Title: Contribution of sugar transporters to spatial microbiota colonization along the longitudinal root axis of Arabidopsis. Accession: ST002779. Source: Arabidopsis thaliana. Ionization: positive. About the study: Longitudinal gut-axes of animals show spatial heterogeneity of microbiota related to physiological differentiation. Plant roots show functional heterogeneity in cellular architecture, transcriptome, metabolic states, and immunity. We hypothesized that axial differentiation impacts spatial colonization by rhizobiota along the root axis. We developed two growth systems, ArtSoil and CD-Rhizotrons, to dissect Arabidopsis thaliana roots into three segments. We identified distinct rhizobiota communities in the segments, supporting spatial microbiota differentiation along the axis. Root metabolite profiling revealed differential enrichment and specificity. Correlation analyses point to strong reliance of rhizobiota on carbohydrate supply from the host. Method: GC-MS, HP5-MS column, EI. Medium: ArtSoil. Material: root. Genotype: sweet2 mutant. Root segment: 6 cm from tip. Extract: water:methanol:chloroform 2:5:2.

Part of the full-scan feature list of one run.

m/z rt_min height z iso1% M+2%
85.1 8.45 4.9e4 1 9 -
201.1 8.46 3.2e4 1 16 6
131.1 8.50 2.5e4 - - -
84.1 8.52 2.2e4 - - -
174.1 8.57 2.6e5 1 19 8
73.1 8.57 6.7e4 1 10 -
100.0 8.57 2.7e4 1 15 11
86.0 8.57 2.3e4 - - -
133.0 8.57 1.5e4 - - -
158.1 8.62 5.0e4 1 15 4
71.1 8.64 8.3e4 - - -
85.1 8.64 6.6e4 1 9 -
99.1 8.64 1.7e4 - - -
70.1 8.64 1.7e4 - - -
84.1 8.64 1.5e4 - - -
126.1 8.64 1.2e4 - - -
113.1 8.64 1.6e4 - - -
218.1 8.65 3.0e4 1 25 11
204.1 8.65 1.3e4 - - -
205.1 8.65 1.8e5 1 24 -
117.0 8.65 6.9e4 1 16 -
103.0 8.65 5.8e4 - - -
87.0 8.65 1.5e4 - - -
178.0 8.65 1.4e4 - - -
299.1 8.66 8.4e6 - - -
300.1 8.66 3.0e6 - - -
314.1 8.66 2.3e6 1 26 14
301.1 8.66 1.7e6 1 17 5
73.1 8.66 1.4e6 1 9 8
283.0 8.66 7.0e5 1 24 15
207.0 8.66 5.7e5 1 21 16
147.1 8.66 4.6e5 1 16 11
133.0 8.66 4.3e5 1 16 -
193.0 8.66 4.0e5 1 19 21
191.0 8.66 3.2e5 1 22 -
211.0 8.66 2.8e5 1 15 8
225.0 8.66 2.7e5 1 18 -
135.0 8.66 1.5e5 1 12 -
131.0 8.66 1.2e5 - - -
189.0 8.66 9.3e4 - - -
269.0 8.66 8.8e4 1 22 12
227.0 8.66 8.6e4 1 16 7
151.0 8.66 8.4e4 1 10 12
221.1 8.66 7.6e4 1 23 19
115.0 8.66 5.7e4 - - -
119.0 8.66 5.6e4 - - -
181.0 8.66 5.3e4 1 14 25
137.0 8.66 4.7e4 1 11 10
177.0 8.66 4.5e4 - - -
179.0 8.66 4.4e4 1 22 -
121.0 8.66 3.8e4 1 12 28
253.0 8.66 3.8e4 1 22 -
165.0 8.66 3.7e4 1 19 -
267.0 8.66 3.6e4 1 26 -
77.0 8.66 3.4e4 - - -
255.0 8.66 2.9e4 1 22 14
105.0 8.66 2.7e4 1 16 -
132.1 8.66 2.4e4 - - -
190.0 8.66 2.2e4 - - -
163.0 8.66 2.1e4 - - -
166.9 8.66 2.0e4 1 15 -
197.0 8.66 1.6e4 1 14 11
61.0 8.66 1.4e4 1 7 16
145.0 8.66 1.2e4 - - -
107.0 8.66 1.2e4 1 16 27
239.0 8.66 1.3e4 1 21 -
130.0 8.71 1.3e4 - - -
146.1 8.71 1.3e4 - - -
85.1 8.73 1.8e4 - - -
183.0 8.79 1.5e4 - - -
180.0 8.83 2.0e4 1 20 5
158.1 8.87 3.4e4 1 17 5
142.1 8.91 1.7e4 1 19 7
85.1 8.94 1.6e4 - - -
71.1 8.94 1.4e4 - - -
174.1 9.02 2.9e4 1 22 9
147.0 9.03 4.2e5 1 16 9
73.1 9.03 9.2e4 1 10 -
247.1 9.04 5.4e4 1 24 12
172.0 9.04 1.7e4 - - -
341.0 9.09 4.6e4 1 33 23
429.1 9.09 2.2e4 1 42 -
71.1 9.14 3.7e4 - - -
85.1 9.14 2.7e4 1 13 -
132.0 9.51 1.3e4 - - -
73.1 9.51 5.3e4 1 10 -
215.1 9.51 4.6e4 1 18 7
145.1 9.51 3.6e5 1 10 -
115.1 9.51 3.5e5 1 9 9
97.1 9.51 3.2e5 1 9 4
127.1 9.51 2.0e5 - - -
129.1 9.51 1.4e5 1 11 18
69.1 9.51 1.1e5 - - -
111.1 9.51 7.7e4 1 11 29
128.1 9.51 7.1e4 - - -
109.1 9.51 6.6e4 - - -
72.1 9.51 4.5e4 - - -
71.1 9.51 4.4e4 - - -
83.1 9.51 3.0e4 - - -
87.1 9.51 2.8e4 1 9 20
85.1 9.51 2.6e4 - - -
201.2 9.51 2.5e4 1 15 2
114.1 9.51 2.2e4 - - -
84.1 9.51 2.0e4 - - -
96.1 9.51 1.5e4 - - -
70.1 9.51 1.4e4 - - -
110.1 9.51 1.4e4 - - -
95.1 9.51 1.4e4 - - -
82.1 9.51 1.2e4 - - -
193.1 9.60 1.4e4 1 20 9
204.1 9.60 3.5e5 1 21 8
218.1 9.60 2.1e5 1 20 9
73.1 9.60 1.2e5 1 10 -
100.0 9.60 3.7e4 - - -
188.1 9.60 3.3e4 - - -
278.1 9.60 2.5e4 1 25 12
306.1 9.60 1.5e4 1 33 15
133.0 9.60 1.4e4 - - -
116.0 9.60 1.4e4 - - -
189.1 9.60 1.3e4 - - -
216.1 9.60 1.2e4 - - -
156.1 9.65 3.8e4 1 14 5
141.1 9.72 1.3e4 1 15 9
201.1 9.83 2.3e4 1 18 7
218.1 9.90 1.4e5 - - -
219.1 9.90 1.3e5 1 25 10
73.1 9.90 1.1e5 1 11 -
117.1 9.90 7.3e4 1 11 5
291.1 9.90 5.6e4 - - -
292.1 9.90 3.3e4 - - -
101.0 9.90 3.2e4 - - -
100.1 9.90 1.8e4 - - -
129.1 9.90 1.7e4 - - -
131.0 9.90 1.4e4 - - -
293.1 9.90 1.3e4 - - -
128.1 9.90 1.9e4 - - -
71.1 9.91 1.7e5 1 7 -
85.1 9.91 1.3e5 1 8 4
99.1 9.91 3.8e4 - - -
69.1 9.91 2.7e4 - - -
127.1 9.91 2.5e4 - - -
84.1 9.91 2.3e4 - - -
113.1 9.91 2.2e4 - - -
98.1 9.91 2.0e4 - - -
112.1 9.91 1.8e4 - - -
70.1 9.91 3.0e4 - - -
198.2 9.91 2.5e4 1 15 3
126.1 9.91 1.7e4 - - -
141.1 9.91 1.5e4 - - -
83.1 9.91 1.5e4 - - -
97.1 9.91 1.2e4 - - -
221.1 9.99 4.0e4 1 23 13
281.0 9.99 1.5e4 1 30 -
201.1 10.04 2.8e4 1 18 7
145.1 10.04 1.3e4 - - -
160.1 10.22 2.2e4 1 13 5
218.1 10.39 2.7e4 1 22 11
243.1 10.46 1.9e4 1 22 10
281.0 10.89 5.2e4 1 28 19
341.0 10.89 1.2e4 - - -
327.0 10.89 2.1e4 1 31 22
415.0 10.89 1.6e4 1 44 -
71.1 10.91 1.6e4 - - -
85.1 10.91 1.4e4 1 12 -
73.1 10.92 1.1e5 1 10 -
133.0 10.92 1.9e4 - - -
175.0 10.92 1.4e4 1 18 17
233.1 10.93 5.3e4 1 21 10
245.1 10.93 2.9e4 1 21 11
189.1 10.93 2.2e4 - - -
149.0 10.93 1.8e4 1 12 6
190.1 10.93 1.8e4 - - -
191.1 10.93 1.6e4 - - -
335.1 10.93 1.2e4 1 32 16
117.1 11.03 2.6e4 1 14 8
73.1 11.03 4.0e4 - - -
116.0 11.03 1.5e4 - - -
159.1 11.11 1.3e5 1 17 5
83.1 11.11 7.4e4 1 8 -
155.1 11.11 7.2e4 1 14 5
97.1 11.11 6.6e4 1 9 7
215.1 11.11 4.1e4 - - -
143.0 11.11 4.1e4 1 15 25
69.1 11.11 3.1e4 - - -
117.0 11.11 3.0e4 1 10 9
139.1 11.11 2.7e4 1 11 27
125.1 11.11 1.9e4 - - -
127.1 11.11 1.8e4 1 14 -
111.1 11.11 1.7e4 1 12 -
129.0 11.11 1.3e4 - - -
73.1 11.11 8.2e4 1 11 -
216.1 11.11 4.8e4 1 24 6
245.1 11.11 4.5e4 1 23 8
231.1 11.11 2.0e4 1 17 8
213.1 11.11 1.9e4 - - -
217.1 11.23 2.5e4 - - -
232.1 11.25 1.9e5 1 20 9
218.1 11.25 3.6e4 1 23 10
100.0 11.25 2.7e4 - - -
188.1 11.25 1.6e4 1 19 15
